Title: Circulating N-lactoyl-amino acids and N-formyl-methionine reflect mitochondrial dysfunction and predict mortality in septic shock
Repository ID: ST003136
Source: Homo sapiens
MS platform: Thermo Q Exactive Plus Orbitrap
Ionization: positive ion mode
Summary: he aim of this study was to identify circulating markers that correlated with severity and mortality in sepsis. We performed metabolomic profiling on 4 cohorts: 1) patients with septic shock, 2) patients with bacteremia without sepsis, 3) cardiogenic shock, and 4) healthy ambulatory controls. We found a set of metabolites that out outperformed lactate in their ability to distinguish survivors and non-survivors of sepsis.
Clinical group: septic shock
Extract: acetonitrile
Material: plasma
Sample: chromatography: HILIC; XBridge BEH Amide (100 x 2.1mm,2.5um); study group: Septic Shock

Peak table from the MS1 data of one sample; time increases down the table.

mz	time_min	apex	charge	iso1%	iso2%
167.027	4.62	2.3e5	-	-	-
222.183	4.62	1.8e5	-	-	-
184.528	4.62	1.7e5	-	-	-
935.317	4.62	1.7e5	1	59	-
120.281	4.62	1.6e5	-	-	-
183.033	4.62	1.4e5	-	-	-
85.088	4.62	1.2e5	-	-	-
273.121	4.64	1.2e6	-	-	-
84.081	4.64	4.9e5	-	-	-
378.259	4.64	4.8e5	-	-	-
536.181	4.64	3.0e5	-	-	-
118.789	4.64	3.0e5	-	-	-
260.149	4.64	2.9e5	-	-	-
117.389	4.64	2.7e5	-	-	-
102.055	4.64	2.7e5	-	-	-
299.137	4.64	2.0e5	-	-	-
258.144	4.64	1.9e5	-	-	-
983.739	4.64	1.6e5	-	-	-
305.254	4.64	1.5e5	-	-	-
92.037	4.64	9.5e4	-	-	-
515.419	4.64	7.0e4	-	-	-
561.389	4.66	8.8e5	1	29	-
236.162	4.66	8.0e5	-	-	-
328.139	4.66	3.1e5	-	-	-
262.178	4.66	1.4e5	-	-	-
158.040	4.66	1.1e5	-	-	-
144.096	4.68	5.7e5	-	-	-
144.108	4.68	5.6e5	-	-	-
320.229	4.68	3.9e5	-	-	-
104.102	4.68	3.3e5	-	-	-
144.160	4.68	1.7e5	-	-	-
118.042	4.70	6.3e5	-	-	-
118.100	4.70	4.5e5	-	-	-
503.615	4.70	4.5e5	1	23	-
84.081	4.70	4.3e5	-	-	-
146.106	4.70	3.5e5	-	-	-
605.625	4.72	4.3e5	2	79	-
117.390	4.72	2.0e5	-	-	-
144.121	4.72	8.7e4	-	-	-
121.094	4.72	8.1e4	-	-	-
708.135	4.74	7.7e5	1	33	-
203.150	4.74	5.0e5	-	-	-
148.114	4.74	2.8e5	-	-	-
686.153	4.74	1.9e5	-	-	-
518.202	4.74	1.8e5	-	-	-
418.068	4.74	1.7e5	-	-	-
643.380	4.74	1.3e5	-	-	-
420.065	4.74	9.7e4	-	-	-
623.046	4.74	8.8e4	-	-	-
147.118	4.74	5.9e4	-	-	-
138.055	4.76	6.5e5	-	-	-
258.108	4.76	1.9e5	-	-	-
116.107	4.76	1.1e5	-	-	-
350.121	4.76	1.1e5	-	-	-
107.049	4.76	9.7e4	-	-	-
103.530	4.76	9.4e4	-	-	-
104.688	4.76	8.2e4	-	-	-
184.047	4.76	7.9e4	-	-	-
293.057	4.76	6.6e4	-	-	-
475.171	4.76	6.0e4	-	-	-
147.044	4.78	1.1e6	1	12	-
91.054	4.78	8.5e5	1	11	-
119.084	4.78	6.9e5	-	-	-
95.049	4.78	5.6e5	-	-	-
204.063	4.78	5.2e5	-	-	-
427.024	4.78	5.1e5	-	-	-
179.005	4.78	4.4e5	-	-	-
307.026	4.78	4.1e5	-	-	-
134.118	4.78	3.7e5	-	-	-
433.031	4.78	3.1e5	-	-	-
183.078	4.78	2.3e5	-	-	-
226.045	4.78	2.2e5	-	-	-
306.030	4.78	1.6e5	-	-	-
243.984	4.78	1.5e5	-	-	-
206.028	4.78	1.4e5	-	-	-
201.160	4.78	1.3e5	-	-	-
380.095	4.78	1.1e5	-	-	-
200.128	4.78	1.1e5	-	-	-
616.070	4.78	9.7e4	-	-	-
103.054	4.78	9.5e4	-	-	-
449.005	4.78	8.4e4	-	-	-
843.073	4.78	7.7e4	-	-	-
72.081	4.80	7.0e5	-	-	-
228.010	4.80	5.6e5	-	-	-
104.112	4.80	4.5e5	-	-	-
246.095	4.80	4.5e5	-	-	-
490.174	4.80	3.7e5	1	26	-
799.109	4.80	3.3e5	-	-	-
190.026	4.80	2.5e5	-	-	-
118.065	4.80	2.4e5	-	-	-
168.044	4.80	2.4e5	-	-	-
168.063	4.80	2.3e5	-	-	-
257.053	4.80	2.2e5	-	-	-
121.065	4.80	2.0e5	-	-	-
200.997	4.80	1.4e5	-	-	-
495.075	4.80	1.2e5	-	-	-
172.083	4.80	1.1e5	-	-	-
348.068	4.80	9.8e4	-	-	-
565.262	4.80	8.7e4	-	-	-
286.129	4.80	8.5e4	-	-	-
